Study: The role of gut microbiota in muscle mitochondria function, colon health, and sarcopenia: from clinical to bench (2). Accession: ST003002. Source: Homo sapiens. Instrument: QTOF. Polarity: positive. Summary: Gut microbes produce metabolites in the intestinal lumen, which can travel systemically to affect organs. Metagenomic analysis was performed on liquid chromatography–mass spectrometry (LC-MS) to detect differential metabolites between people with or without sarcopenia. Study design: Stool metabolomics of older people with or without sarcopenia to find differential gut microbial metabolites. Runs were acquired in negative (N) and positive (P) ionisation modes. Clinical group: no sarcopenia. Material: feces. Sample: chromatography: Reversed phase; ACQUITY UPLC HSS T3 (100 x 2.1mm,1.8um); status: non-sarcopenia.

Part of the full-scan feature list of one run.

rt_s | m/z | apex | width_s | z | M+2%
41 | 268.998 | 7.9e3 | 2 | - | -
41 | 186.995 | 3.8e3 | 2 | - | -
41 | 351.001 | 1.3e3 | 2 | - | -
41 | 433.003 | 1.3e3 | 2 | - | -
41 | 139.915 | 1.2e3 | 2 | - | -
42 | 284.972 | 1.6e4 | 3 | 1 | 6
42 | 366.975 | 3.7e3 | 2 | 1 | -
42 | 202.969 | 3.4e3 | 3 | - | -
42 | 448.978 | 3.3e3 | 3 | - | -
42 | 530.980 | 2.3e3 | 2 | - | -
42 | 120.966 | 1.7e3 | 3 | - | -
42 | 710.959 | 1.0e3 | 2 | - | -
42 | 612.982 | 9.9e2 | 2 | - | -
42 | 136.940 | 1.8e4 | 3 | - | -
42 | 300.946 | 1.2e4 | 3 | 1 | 12
42 | 218.943 | 6.2e3 | 3 | - | -
42 | 464.952 | 5.6e3 | 3 | 1 | 10
42 | 382.949 | 5.1e3 | 3 | - | -
42 | 562.928 | 4.9e3 | 2 | - | -
42 | 546.954 | 4.4e3 | 2 | 1 | 12
42 | 480.925 | 4.2e3 | 2 | 1 | 22
42 | 398.922 | 3.0e3 | 2 | - | -
42 | 644.930 | 2.4e3 | 2 | - | -
42 | 138.939 | 1.7e3 | 3 | - | -
42 | 628.956 | 1.7e3 | 2 | - | -
42 | 660.903 | 1.5e3 | 2 | - | -
42 | 726.933 | 1.4e3 | 2 | - | -
42 | 318.918 | 1.0e3 | 3 | - | -
43 | 316.920 | 5.5e3 | 3 | - | -
43 | 578.901 | 2.8e3 | 2 | - | -
43 | 496.899 | 2.0e3 | 2 | - | -
43 | 234.917 | 1.6e3 | 3 | - | -
44 | 196.868 | 1.1e3 | 2 | - | -
45 | 296.066 | 7.9e3 | 2 | - | -
45 | 280.092 | 2.8e3 | 2 | - | -
45 | 165.132 | 7.3e4 | 1 | - | -
45 | 112.896 | 2.8e3 | 3 | - | -
45 | 458.223 | 2.4e3 | 2 | - | -
45 | 175.119 | 2.3e3 | 2 | - | -
45 | 114.893 | 1.8e3 | 2 | - | -
46 | 187.113 | 1.3e4 | 2 | - | -
46 | 198.053 | 7.2e3 | 2 | - | -
46 | 188.176 | 2.7e3 | 2 | - | -
46 | 182.079 | 2.5e3 | 2 | - | -
46 | 145.170 | 1.6e3 | 4 | - | -
46 | 203.087 | 2.3e4 | 2 | 1 | 4
47 | 170.058 | 4.5e3 | 3 | - | -
47 | 152.022 | 2.0e3 | 2 | - | -
47 | 300.946 | 1.7e3 | 2 | - | -
47 | 218.943 | 1.1e3 | 2 | - | -
48 | 104.108 | 8.6e4 | 3 | 1 | -
48 | 235.202 | 1.5e4 | 2 | 1 | -
48 | 86.097 | 2.8e3 | 2 | - | -
48 | 193.998 | 9.9e2 | 3 | - | -
49 | 247.202 | 4.5e4 | 2 | 1 | -
49 | 116.108 | 3.4e3 | 2 | - | -
49 | 313.153 | 3.4e3 | 2 | - | -
49 | 146.155 | 1.7e3 | 2 | - | -
49 | 178.024 | 1.2e3 | 3 | - | -
49 | 182.058 | 9.1e3 | 2 | - | -
49 | 179.147 | 5.9e3 | 2 | - | -
49 | 297.179 | 2.3e3 | 3 | - | -
49 | 152.091 | 2.0e3 | 2 | - | -
49 | 136.048 | 1.0e3 | 5 | - | -
49 | 154.084 | 1.0e3 | 4 | - | -
50 | 130.110 | 9.8e5 | 5 | 1 | -
50 | 273.205 | 7.0e5 | 3 | 1 | -
50 | 144.103 | 2.1e5 | 3 | 1 | -
50 | 261.204 | 9.6e4 | 3 | 1 | 1
50 | 71.061 | 3.2e4 | 4 | - | -
50 | 132.102 | 2.0e4 | 3 | 1 | -
50 | 88.088 | 2.0e4 | 4 | 1 | -
50 | 85.052 | 1.6e4 | 5 | 1 | -
50 | 113.083 | 1.3e4 | 5 | 1 | -
50 | 114.067 | 7.4e3 | 2 | - | -
50 | 94.065 | 6.7e3 | 4 | 1 | -
50 | 160.133 | 6.5e3 | 3 | 1 | -
50 | 166.084 | 6.5e3 | 2 | - | -
50 | 146.118 | 3.2e3 | 3 | - | -
50 | 267.157 | 2.6e3 | 3 | 1 | -
50 | 138.056 | 1.1e3 | 2 | - | -
50 | 289.198 | 1.0e3 | 5 | - | -
50 | 118.086 | 1.8e4 | 2 | 1 | -
50 | 101.060 | 7.9e3 | 3 | - | -
50 | 100.076 | 6.1e3 | 3 | - | -
50 | 68.025 | 2.7e3 | 5 | - | -
50 | 84.081 | 1.5e3 | 3 | - | -
50 | 60.056 | 1.3e3 | 4 | - | -
50 | 55.055 | 1.1e3 | 3 | - | -
51 | 72.081 | 9.7e3 | 2 | - | -
52 | 230.187 | 6.1e3 | 3 | 1 | -
52 | 289.235 | 2.0e3 | 2 | - | -
53 | 255.004 | 4.1e4 | 6 | 1 | 6
53 | 239.025 | 7.5e3 | 6 | 1 | 19
53 | 98.975 | 5.5e3 | 7 | - | -
53 | 161.012 | 2.4e3 | 6 | 1 | -
53 | 145.170 | 1.7e3 | 3 | - | -
54 | 176.990 | 2.5e4 | 6 | - | -
54 | 101.004 | 5.5e3 | 7 | - | -
54 | 258.993 | 2.5e3 | 5 | - | -
54 | 180.980 | 1.1e3 | 5 | - | -
54 | 188.176 | 3.1e3 | 3 | - | -
54 | 90.007 | 1.7e3 | 6 | - | -
55 | 104.107 | 1.5e4 | 4 | 1 | -
55 | 129.013 | 1.6e3 | 6 | - | -
55 | 287.244 | 5.5e3 | 2 | 1 | -
55 | 202.191 | 1.1e3 | 2 | - | -
56 | 97.995 | 9.1e3 | 6 | - | -
56 | 137.002 | 3.6e3 | 6 | - | -
56 | 246.181 | 1.5e3 | 4 | - | -
56 | 177.993 | 1.0e3 | 6 | - | -
56 | 79.022 | 3.7e5 | 8 | 1 | 3
56 | 90.483 | 2.8e3 | 6 | - | -
56 | 63.999 | 2.4e3 | 7 | - | -
56 | 58.988 | 2.3e3 | 6 | - | -
56 | 257.978 | 1.6e3 | 5 | - | -
57 | 114.067 | 7.6e4 | 2 | 1 | -
57 | 251.975 | 4.4e3 | 5 | 1 | -
57 | 146.118 | 3.0e3 | 3 | - | -
57 | 136.049 | 1.9e3 | 2 | - | -
57 | 105.982 | 1.1e3 | 4 | - | -
57 | 192.962 | 1.9e3 | 5 | - | -
57 | 118.086 | 5.5e4 | 2 | 1 | -
57 | 101.060 | 3.5e4 | 2 | 1 | -
57 | 100.076 | 2.3e4 | 2 | 1 | -
57 | 116.107 | 4.8e3 | 2 | - | -
57 | 55.055 | 2.4e3 | 3 | - | -
57 | 86.097 | 2.2e3 | 2 | - | -
57 | 56.050 | 1.9e3 | 2 | - | -
57 | 83.050 | 1.5e3 | 2 | - | -
57 | 234.047 | 1.1e3 | 2 | - | -
58 | 273.204 | 1.4e4 | 5 | 1 | -
58 | 261.204 | 3.8e3 | 6 | 1 | -
59 | 322.206 | 6.3e3 | 7 | 1 | -
59 | 130.110 | 2.1e6 | 4 | 1 | -
59 | 71.061 | 8.1e4 | 4 | 1 | -
59 | 88.088 | 5.4e4 | 4 | 1 | -
59 | 85.052 | 4.7e4 | 4 | 1 | -
59 | 113.083 | 3.5e4 | 4 | - | -
59 | 295.187 | 7.8e3 | 6 | 1 | 25
59 | 68.025 | 5.7e3 | 4 | - | -
59 | 160.134 | 5.0e3 | 3 | 1 | -
59 | 152.091 | 3.3e3 | 3 | - | -
59 | 228.077 | 1.1e3 | 3 | - | -
60 | 312.122 | 2.2e4 | 2 | 1 | -
60 | 60.056 | 3.0e3 | 4 | - | -
61 | 179.147 | 5.8e3 | 3 | - | -
62 | 145.133 | 2.7e3 | 3 | - | -
62 | 58.988 | 1.6e3 | 7 | - | -
62 | 90.483 | 1.5e3 | 6 | - | -
63 | 79.022 | 3.1e5 | 6 | 1 | -
63 | 255.003 | 1.8e4 | 5 | 1 | 7
63 | 137.002 | 2.6e3 | 4 | - | -
63 | 239.025 | 2.2e3 | 6 | 1 | -
63 | 129.013 | 1.0e3 | 4 | - | -
63 | 97.995 | 5.3e3 | 6 | - | -
65 | 101.004 | 3.6e3 | 6 | - | -
66 | 230.187 | 6.4e4 | 3 | 1 | -
66 | 100.076 | 1.8e3 | 7 | - | -
66 | 257.978 | 9.9e2 | 4 | - | -
67 | 150.058 | 4.7e3 | 2 | - | -
67 | 160.134 | 3.8e3 | 3 | - | -
67 | 289.235 | 3.4e3 | 2 | - | -
67 | 133.032 | 1.9e3 | 2 | - | -
67 | 219.134 | 1.7e3 | 3 | - | -
67 | 104.053 | 1.6e3 | 2 | - | -
67 | 175.108 | 1.1e3 | 2 | - | -
67 | 137.046 | 2.0e4 | 2 | 1 | -
67 | 124.040 | 1.3e4 | 2 | - | -
67 | 182.081 | 9.4e3 | 3 | 1 | -
67 | 136.075 | 4.6e3 | 3 | 1 | -
67 | 152.057 | 3.8e3 | 2 | - | -
67 | 136.062 | 3.6e3 | 2 | - | -
67 | 204.134 | 2.1e3 | 2 | - | -
67 | 123.044 | 1.6e3 | 3 | - | -
68 | 165.055 | 4.0e3 | 3 | - | -
68 | 159.028 | 1.6e3 | 2 | - | -
68 | 69.070 | 3.2e3 | 3 | - | -
69 | 113.035 | 1.1e3 | 2 | - | -
69 | 251.975 | 3.9e3 | 3 | - | -
69 | 216.145 | 1.5e3 | 4 | - | -
70 | 247.129 | 1.5e3 | 4 | - | -
70 | 229.118 | 1.1e3 | 4 | - | -
70 | 153.035 | 2.1e4 | 2 | 1 | -
70 | 125.040 | 7.0e3 | 3 | 1 | -
70 | 170.061 | 3.3e3 | 3 | - | -
70 | 97.045 | 3.0e3 | 3 | - | -
70 | 114.067 | 1.1e3 | 40 | - | -
71 | 144.125 | 1.4e3 | 6 | - | -
71 | 159.149 | 1.6e4 | 4 | 1 | -
71 | 305.055 | 1.4e3 | 4 | - | -
71 | 142.123 | 1.2e3 | 4 | - | -
72 | 86.097 | 1.9e5 | 4 | 1 | -
72 | 132.103 | 1.8e5 | 4 | 1 | -
72 | 230.070 | 4.6e3 | 3 | - | -
72 | 301.144 | 1.4e3 | 3 | - | -
73 | 229.155 | 9.7e3 | 3 | 1 | -
73 | 165.131 | 2.2e3 | 22 | - | -
74 | 166.073 | 1.8e4 | 3 | 1 | -
74 | 174.124 | 3.0e3 | 4 | - | -
74 | 161.007 | 3.0e3 | 4 | - | -
74 | 239.021 | 1.1e3 | 5 | - | -
75 | 235.991 | 1.2e3 | 3 | - | -
77 | 291.070 | 2.0e3 | 4 | - | -
77 | 185.997 | 1.3e3 | 3 | - | -
77 | 294.155 | 1.1e3 | 7 | - | -
77 | 137.046 | 1.5e4 | 4 | 1 | -
77 | 189.043 | 5.8e3 | 3 | 1 | -
77 | 269.088 | 2.3e3 | 3 | - | -
77 | 138.092 | 2.3e3 | 6 | - | -
77 | 406.171 | 1.7e3 | 3 | 1 | -
78 | 74.060 | 1.0e3 | 4 | - | -
79 | 152.057 | 3.0e3 | 4 | - | -
79 | 284.099 | 1.7e3 | 3 | - | -
79 | 244.202 | 3.2e4 | 4 | 1 | -
82 | 187.155 | 1.5e3 | 6 | - | -
84 | 151.062 | 2.6e3 | 4 | - | -
84 | 123.055 | 1.2e3 | 4 | - | -
85 | 153.066 | 4.4e3 | 4 | - | -
85 | 86.061 | 3.2e3 | 4 | - | -
85 | 217.155 | 3.0e3 | 7 | 1 | -
85 | 168.063 | 1.0e3 | 4 | - | -
88 | 121.065 | 6.0e4 | 7 | 1 | -
88 | 152.107 | 4.6e4 | 7 | 1 | -
88 | 923.011 | 2.0e4 | 187 | - | -
88 | 182.067 | 1.6e3 | 5 | - | -
88 | 91.055 | 1.1e3 | 12 | - | -
89 | 434.188 | 1.5e4 | 6 | 1 | 6
89 | 103.054 | 2.8e3 | 7 | - | -
89 | 77.039 | 2.6e3 | 7 | - | -
89 | 93.070 | 1.5e3 | 7 | - | -
92 | 922.010 | 1.8e5 | 264 | - | -
93 | 190.945 | 2.0e3 | 5 | - | -
96 | 183.113 | 1.0e3 | 5 | - | -
98 | 131.950 | 1.7e3 | 41 | - | -
100 | 173.961 | 1.4e4 | 39 | 1 | -
100 | 114.948 | 8.2e3 | 40 | - | -
100 | 155.975 | 6.1e3 | 40 | - | -
100 | 72.938 | 4.0e3 | 42 | - | -
100 | 124.024 | 2.7e3 | 41 | - | -
100 | 260.160 | 1.3e3 | 6 | - | -
100 | 246.144 | 1.2e3 | 7 | - | -
100 | 70.958 | 9.9e2 | 38 | - | -
101 | 214.987 | 3.6e3 | 39 | 1 | -
101 | 158.997 | 3.7e3 | 40 | - | -
101 | 172.977 | 2.1e3 | 41 | - | -
101 | 150.055 | 1.2e3 | 5 | - | -
102 | 924.011 | 1.4e3 | 221 | - | -
102 | 82.998 | 1.3e3 | 89 | - | -
102 | 142.976 | 1.2e3 | 36 | - | -
102 | 268.104 | 5.3e4 | 3 | 1 | 1
102 | 136.062 | 8.6e3 | 3 | 1 | -
103 | 203.139 | 1.5e3 | 6 | - | -
104 | 189.124 | 2.5e3 | 4 | - | -
104 | 219.134 | 1.4e3 | 5 | - | -
104 | 203.059 | 2.8e3 | 3 | - | -
104 | 101.060 | 1.1e3 | 4 | - | -
104 | 70.981 | 1.0e3 | 41 | - | -
105 | 157.018 | 5.1e3 | 29 | - | -
105 | 233.149 | 2.9e3 | 6 | - | -
105 | 232.003 | 2.5e3 | 8 | 1 | -
107 | 173.165 | 6.0e3 | 3 | 1 | -
107 | 252.109 | 1.4e3 | 3 | - | -
107 | 173.129 | 1.2e3 | 4 | - | -
107 | 313.089 | 1.2e3 | 4 | - | -
108 | 120.081 | 2.6e5 | 3 | 1 | -
108 | 166.087 | 2.3e5 | 3 | 1 | -
108 | 103.055 | 2.0e4 | 3 | 1 | -
108 | 77.039 | 6.3e3 | 3 | - | -
108 | 264.054 | 5.5e3 | 4 | 1 | -
108 | 107.049 | 4.3e3 | 3 | - | -
108 | 79.055 | 2.8e3 | 3 | - | -
108 | 149.060 | 2.6e3 | 4 | 1 | -
108 | 93.070 | 1.7e3 | 4 | - | -
108 | 369.111 | 1.5e3 | 2 | - | -
108 | 267.028 | 1.3e3 | 4 | - | -
109 | 131.049 | 7.1e3 | 3 | 1 | -
109 | 91.055 | 2.4e3 | 4 | - | -
109 | 204.033 | 1.7e3 | 4 | - | -
109 | 339.040 | 1.6e3 | 3 | - | -
109 | 175.007 | 1.4e3 | 4 | - | -
109 | 210.050 | 1.1e3 | 4 | - | -
111 | 160.076 | 1.0e4 | 4 | 1 | -
111 | 258.218 | 1.1e3 | 4 | - | -
111 | 191.118 | 1.2e4 | 4 | 1 | -
111 | 148.076 | 3.0e3 | 4 | 1 | -
112 | 205.098 | 1.4e4 | 4 | 1 | -
112 | 162.055 | 8.8e3 | 5 | 1 | -
113 | 98.976 | 5.9e4 | 108 | - | -
113 | 127.050 | 1.7e3 | 3 | - | -
113 | 203.139 | 1.3e3 | 4 | - | -
113 | 243.134 | 1.3e3 | 4 | - | -
113 | 290.160 | 1.2e3 | 5 | - | -
113 | 140.002 | 6.8e3 | 40 | - | -
113 | 261.144 | 2.2e3 | 4 | - | -
113 | 377.105 | 1.4e3 | 3 | - | -
114 | 256.964 | 1.4e3 | 7 | - | -
114 | 231.084 | 1.1e3 | 4 | - | -
114 | 180.979 | 1.4e3 | 40 | - | -
115 | 229.155 | 1.6e3 | 3 | - | -
116 | 205.133 | 1.1e4 | 4 | 1 | -
116 | 192.102 | 1.3e3 | 6 | - | -
117 | 219.113 | 1.0e4 | 5 | - | -
117 | 100.077 | 1.0e6 | 4 | 1 | -
117 | 122.058 | 5.6e4 | 4 | 1 | -
117 | 198.044 | 3.3e4 | 4 | 1 | 1
117 | 297.112 | 2.0e4 | 3 | 1 | -
117 | 273.029 | 7.0e3 | 4 | 1 | -
117 | 199.144 | 6.7e3 | 4 | 1 | -
117 | 399.155 | 4.8e3 | 3 | 1 | -
117 | 300.087 | 4.2e3 | 3 | - | -
117 | 214.016 | 4.1e3 | 4 | 1 | 12
117 | 372.097 | 3.1e3 | 3 | 1 | -
117 | 119.050 | 2.9e3 | 3 | - | -
117 | 312.077 | 2.7e3 | 3 | - | -
117 | 380.202 | 2.2e3 | 3 | 1 | 19
117 | 213.008 | 2.0e3 | 4 | - | -
117 | 280.047 | 1.8e3 | 5 | - | -
117 | 168.584 | 1.8e3 | 3 | - | -
117 | 383.178 | 1.6e3 | 3 | 1 | -
117 | 72.081 | 1.1e3 | 6 | - | -
118 | 281.135 | 6.4e3 | 3 | 1 | 14
118 | 396.180 | 6.1e3 | 2 | 1 | -
118 | 82.066 | 4.2e3 | 4 | - | -
118 | 201.018 | 3.2e3 | 4 | - | -
118 | 182.066 | 2.4e3 | 4 | 1 | 16
118 | 372.136 | 1.8e3 | 2 | - | -
118 | 313.084 | 1.7e3 | 3 | - | -
118 | 284.109 | 1.3e3 | 4 | 1 | -
118 | 295.010 | 1.2e3 | 5 | - | -
118 | 90.029 | 1.1e3 | 4 | - | -
118 | 373.029 | 1.0e3 | 4 | - | -
118 | 69.516 | 2.6e3 | 5 | - | -
118 | 138.023 | 2.1e3 | 4 | - | -
118 | 289.040 | 1.1e3 | 3 | - | -
119 | 247.129 | 1.1e3 | 3 | - | -
120 | 194.104 | 3.4e3 | 4 | - | -
120 | 231.170 | 5.6e3 | 4 | 1 | -
120 | 86.097 | 1.4e3 | 5 | - | -
121 | 448.204 | 1.1e3 | 4 | - | -
122 | 217.105 | 9.5e3 | 2 | 1 | -
122 | 182.079 | 5.1e3 | 3 | - | -
122 | 195.123 | 4.7e3 | 3 | - | -
122 | 160.097 | 4.3e3 | 3 | 1 | -
122 | 261.144 | 1.1e3 | 4 | - | -
123 | 232.154 | 3.6e3 | 4 | 1 | -
123 | 187.065 | 1.1e3 | 66 | - | -
123 | 242.100 | 2.4e3 | 3 | - | -
124 | 220.118 | 7.5e3 | 3 | 1 | -
125 | 354.151 | 1.3e3 | 3 | - | -
126 | 79.021 | 8.3e3 | 19 | - | -
126 | 229.155 | 2.6e3 | 5 | 1 | -
127 | 247.129 | 1.8e3 | 3 | - | -
128 | 311.073 | 3.6e3 | 3 | 1 | -
128 | 327.047 | 1.0e3 | 3 | - | -
129 | 306.118 | 2.9e3 | 3 | 1 | -
129 | 127.039 | 2.2e3 | 3 | - | -
129 | 85.029 | 1.1e3 | 3 | - | -
130 | 231.170 | 1.6e4 | 4 | 1 | -
131 | 72.081 | 1.2e3 | 5 | - | -
132 | 121.029 | 7.1e3 | 3 | 1 | -
133 | 111.044 | 3.7e3 | 3 | - | -
133 | 194.038 | 1.0e3 | 5 | - | -
133 | 225.074 | 1.6e3 | 2 | - | -
133 | 196.060 | 1.3e3 | 3 | - | -
134 | 322.201 | 1.3e3 | 3 | - | -
134 | 409.145 | 1.1e3 | 3 | - | -
135 | 237.123 | 4.2e3 | 4 | 1 | -
135 | 98.061 | 1.7e3 | 3 | - | -
136 | 185.129 | 3.8e4 | 3 | 1 | -
136 | 126.092 | 1.0e4 | 3 | 1 | -
136 | 207.110 | 7.7e3 | 2 | 1 | -
136 | 143.118 | 2.6e3 | 3 | - | -
137 | 187.144 | 1.3e3 | 3 | - | -
138 | 79.055 | 1.1e3 | 3 | - | -
138 | 105.070 | 2.0e4 | 3 | 1 | -
138 | 122.097 | 6.6e3 | 3 | 1 | -
138 | 275.110 | 1.7e3 | 3 | - | -
138 | 77.039 | 1.3e3 | 3 | - | -
140 | 250.144 | 1.5e4 | 4 | 1 | -
140 | 289.152 | 1.0e3 | 3 | - | -
141 | 267.172 | 5.1e5 | 4 | 1 | 1
141 | 137.060 | 6.8e3 | 4 | 1 | -
141 | 72.081 | 3.0e3 | 6 | - | -
141 | 210.129 | 5.1e3 | 3 | 1 | -
141 | 192.096 | 5.0e3 | 3 | - | -
141 | 193.102 | 2.4e3 | 3 | - | -
141 | 322.201 | 1.2e3 | 2 | - | -
141 | 191.090 | 1.2e3 | 3 | - | -
143 | 205.097 | 5.1e3 | 3 | 1 | -
143 | 347.126 | 1.5e3 | 3 | - | -
143 | 261.131 | 3.9e4 | 2 | 1 | 1
143 | 239.149 | 2.3e4 | 3 | 1 | -
143 | 188.070 | 7.6e3 | 3 | 1 | -
143 | 256.175 | 2.6e3 | 2 | - | -
143 | 277.105 | 2.0e3 | 2 | - | -
144 | 231.170 | 2.4e3 | 4 | - | -
144 | 206.118 | 4.2e3 | 5 | 1 | -
146 | 200.047 | 1.2e4 | 3 | 1 | 24
146 | 154.042 | 7.6e3 | 3 | 1 | 24
